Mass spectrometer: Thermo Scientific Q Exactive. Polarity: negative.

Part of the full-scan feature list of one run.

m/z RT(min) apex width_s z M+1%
464.301 7.54 4.8e5 7 1 33
190.037 7.54 3.4e5 11 - -
443.989 7.54 3.0e5 43 - -
502.274 7.54 1.2e5 7 - -
622.664 7.55 1.2e5 14 - -
927.008 7.55 1.1e5 11 - -
411.317 7.55 1.6e5 5 - -
838.670 7.56 2.9e5 40 - -
172.098 7.56 2.2e5 13 - -
108.029 7.56 1.2e5 41 - -
836.007 7.56 4.2e5 42 - -
500.278 7.56 3.2e5 7 1 29
640.331 7.57 2.0e5 9 - -
874.005 7.57 1.6e5 12 - -
800.007 7.57 1.2e5 9 - -
480.656 7.58 3.1e5 27 - -
513.995 7.59 3.2e5 44 - -
280.042 7.59 2.0e5 27 - -
390.986 7.59 1.4e5 5 - -
784.003 7.59 1.3e5 11 - -
137.986 7.59 1.6e5 21 - -
143.028 7.59 1.2e5 5 - -
140.923 7.59 1.2e5 4 - -
70.965 7.59 1.1e5 4 - -
70.927 7.59 1.1e5 4 - -
604.996 7.60 1.5e5 28 - -
141.030 7.60 1.3e5 5 - -
519.320 7.60 1.6e5 23 - -
142.917 7.60 1.4e5 25 - -
87.946 7.60 1.1e5 37 - -
516.657 7.61 4.8e5 38 - -
551.327 7.61 3.3e5 38 - -
641.662 7.61 2.5e5 28 - -
658.664 7.61 2.0e5 31 - -
606.993 7.61 1.6e5 3 - -
748.334 7.61 1.2e5 8 - -
840.667 7.61 1.2e5 10 - -
695.332 7.61 7.3e5 41 1 19
695.997 7.61 5.8e5 43 - -
693.335 7.61 4.7e5 42 - -
553.324 7.61 3.6e5 42 - -
767.334 7.61 1.8e5 27 - -
542.493 7.61 1.8e5 43 - -
605.661 7.61 1.8e5 5 - -
765.337 7.61 1.6e5 20 - -
781.673 7.61 1.3e5 14 - -
391.652 7.61 1.3e5 35 - -
463.987 7.62 8.9e5 43 - -
837.006 7.62 2.9e5 42 - -
801.337 7.62 1.9e5 12 - -
802.668 7.62 1.9e5 6 - -
589.325 7.62 1.6e5 19 - -
695.665 7.62 1.6e5 19 - -
675.001 7.62 1.3e5 24 - -
534.325 7.62 1.3e5 27 - -
360.977 7.62 1.6e5 43 - -
979.344 7.63 1.3e5 3 - -
549.995 7.63 1.7e5 5 - -
730.999 7.63 1.2e5 40 - -
728.669 7.65 1.2e5 27 - -
694.999 7.65 1.3e5 11 - -
465.984 7.66 3.5e5 42 - -
515.326 7.67 3.5e5 39 - -
439.482 7.67 2.0e5 44 - -
835.007 7.67 1.2e5 3 - -
258.055 7.68 2.9e5 9 - -
785.999 7.68 1.1e5 5 - -
696.996 7.68 1.1e5 12 - -
800.672 7.68 1.6e5 14 - -
70.927 7.68 1.3e5 13 - -
594.498 7.68 1.2e5 18 - -
110.917 7.69 4.5e5 45 - -
731.332 7.69 1.7e5 23 - -
356.482 7.69 1.2e5 33 - -
625.327 7.69 1.1e5 3 - -
201.967 7.69 1.1e5 41 - -
624.659 7.70 1.4e5 2 - -
141.030 7.70 1.3e5 10 - -
589.990 7.70 1.1e5 36 - -
98.024 7.71 3.6e5 10 - -
568.995 7.71 1.6e5 13 - -
140.923 7.71 1.4e5 13 - -
142.919 7.71 1.3e5 18 - -
409.320 7.73 2.5e5 34 - -
146.028 7.73 1.9e5 12 - -
231.953 7.73 1.1e5 38 - -
176.952 7.73 1.4e5 43 - -
307.083 7.73 1.1e5 29 - -
357.481 7.74 1.1e5 28 - -
445.987 7.75 4.5e5 41 - -
730.666 7.75 1.9e5 4 - -
587.327 7.76 1.6e5 15 - -
498.990 7.76 9.2e5 43 - -
444.655 7.76 4.1e5 43 - -
438.484 7.76 4.1e5 43 - -
500.987 7.76 3.9e5 40 - -
446.652 7.76 3.9e5 37 - -
481.322 7.76 3.5e5 38 - -
300.984 7.76 3.4e5 39 - -
481.987 7.76 3.3e5 13 - -
304.978 7.76 2.6e5 42 - -
518.654 7.76 2.5e5 11 - -
447.318 7.76 2.3e5 40 - -
406.990 7.76 2.3e5 44 - -
730.001 7.76 2.1e5 8 - -
413.980 7.76 2.1e5 43 - -
782.338 7.76 2.0e5 5 - -
443.324 7.76 1.9e5 13 - -
486.494 7.76 1.3e5 33 - -
382.485 7.77 9.0e5 44 - -
496.993 7.77 4.5e5 42 - -
496.327 7.77 2.4e5 11 1 31
405.991 7.77 2.0e5 44 - -
332.478 7.77 4.9e5 44 - -
434.490 7.77 3.9e5 43 - -
785.001 7.77 2.9e5 41 - -
479.325 7.77 2.0e5 23 - -
942.013 7.77 1.1e5 12 - -
944.509 7.77 1.1e5 5 1 75
305.976 7.78 7.4e5 46 - -
463.654 7.78 2.5e5 39 - -
493.484 7.78 1.9e5 8 - -
802.003 7.78 1.8e5 12 - -
642.994 7.78 1.6e5 9 - -
732.663 7.78 1.4e5 11 - -
275.481 7.78 4.4e5 43 - -
553.990 7.78 2.6e5 39 - -
514.660 7.78 2.3e5 38 - -
392.318 7.78 1.4e5 11 - -
429.650 7.79 2.2e5 38 - -
408.987 7.79 7.4e5 43 - -
385.481 7.79 3.5e5 43 - -
462.323 7.79 2.2e5 28 - -
459.993 7.79 2.0e5 41 - -
555.321 7.79 1.3e5 6 - -
604.330 7.79 1.2e5 26 - -
194.976 7.79 1.1e5 44 - -
478.659 7.80 1.1e5 9 - -
127.943 7.80 7.8e5 44 - -
499.655 7.80 7.5e5 42 - -
607.658 7.80 1.4e5 14 - -
383.484 7.81 8.7e5 45 - -
460.992 7.81 8.6e5 43 - -
515.991 7.81 8.1e5 43 - -
498.324 7.81 7.9e5 43 - -
410.984 7.81 7.4e5 42 - -
353.987 7.81 6.9e5 44 - -
694.666 7.81 6.8e5 42 - -
381.487 7.81 6.7e5 43 - -
489.490 7.81 6.5e5 44 - -
497.658 7.81 6.4e5 40 1 16
694.000 7.81 6.3e5 42 - -
490.489 7.81 6.3e5 45 - -
384.483 7.81 6.3e5 44 - -
435.488 7.81 6.1e5 43 - -
302.981 7.81 5.6e5 44 - -
428.319 7.81 5.6e5 36 - -
488.492 7.81 5.3e5 45 - -
426.987 7.81 5.0e5 39 - -
491.487 7.81 5.0e5 43 - -
427.653 7.81 4.9e5 41 - -
252.973 7.81 4.4e5 45 - -
517.323 7.81 4.4e5 41 - -
146.967 7.81 4.3e5 45 - -
466.983 7.81 3.7e5 43 - -
426.322 7.81 3.7e5 39 - -
352.988 7.81 3.6e5 45 - -
837.339 7.81 3.2e5 40 1 30
380.488 7.81 3.1e5 44 - -
277.478 7.81 2.8e5 41 - -
659.996 7.81 2.5e5 7 - -
642.328 7.81 2.2e5 20 - -
359.978 7.81 2.2e5 42 - -
785.667 7.81 2.0e5 10 - -
766.668 7.81 2.0e5 25 - -
838.504 7.81 2.0e5 4 - -
307.973 7.81 1.9e5 44 - -
606.327 7.81 1.7e5 3 - -
643.659 7.81 1.7e5 10 - -
623.330 7.81 1.4e5 3 - -
392.983 7.81 1.1e5 10 - -
804.000 7.81 1.1e5 27 - -
497.991 7.81 1.1e5 12 - -
303.069 7.81 7.5e5 32 - -
437.485 7.81 5.8e5 43 - -
492.486 7.81 3.2e5 45 - -
692.669 7.81 3.1e5 39 - -
783.005 7.81 3.0e5 23 - -
479.990 7.81 2.7e5 33 - -
464.320 7.81 2.0e5 27 - -
458.995 7.81 1.9e5 43 - -
178.949 7.81 1.8e5 43 - -
837.505 7.81 1.7e5 4 - -
196.973 7.81 1.3e5 43 - -
781.007 7.82 1.1e5 6 1 77
91.966 7.83 8.2e5 45 - -
358.980 7.83 7.8e5 44 - -
445.321 7.83 4.8e5 42 - -
333.477 7.83 1.8e5 41 - -
729.335 7.83 1.7e5 8 - -
